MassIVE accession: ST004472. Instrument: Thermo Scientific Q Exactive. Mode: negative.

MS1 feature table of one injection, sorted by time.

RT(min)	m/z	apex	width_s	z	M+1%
8.99	134.061	4.4e4	34	-	-
8.99	247.990	4.3e4	11	-	-
8.99	211.882	4.3e4	39	-	-
8.99	616.215	4.1e4	7	-	-
9.02	194.906	2.7e5	65	-	-
9.02	429.154	2.5e5	10	1	23
9.02	407.172	2.3e5	8	1	21
9.02	312.908	1.2e5	15	1	15
9.02	202.045	8.5e4	17	-	-
9.02	277.015	6.1e4	11	-	-
9.02	157.077	4.9e4	30	-	-
9.02	327.181	4.8e4	10	-	-
9.02	125.035	4.2e4	94	-	-
9.02	342.029	4.2e4	20	-	-
9.04	390.143	4.6e5	10	1	22
9.04	232.069	2.9e5	77	-	-
9.04	302.106	2.3e5	15	-	-
9.04	330.919	1.2e5	13	-	-
9.04	487.112	1.1e5	10	-	-
9.04	348.139	1.1e5	10	-	-
9.04	99.926	8.3e4	31	-	-
9.04	320.997	7.9e4	14	-	-
9.04	338.037	7.6e4	17	-	-
9.04	398.123	7.4e4	14	-	-
9.04	327.086	6.3e4	11	-	-
9.04	442.085	6.1e4	8	-	-
9.04	241.056	6.0e4	10	-	-
9.04	126.056	5.7e4	10	-	-
9.04	452.083	5.5e4	6	-	-
9.04	88.998	5.3e4	23	-	-
9.04	371.104	5.0e4	6	-	-
9.04	151.026	4.5e4	8	-	-
9.04	120.045	4.2e4	14	-	-
9.06	200.048	3.5e5	11	-	-
9.06	118.066	3.1e5	17	-	-
9.06	95.025	2.6e5	107	-	-
9.06	202.990	2.3e5	11	-	-
9.06	203.175	2.2e5	8	1	18
9.06	249.049	1.9e5	20	-	-
9.06	115.920	1.4e5	11	-	-
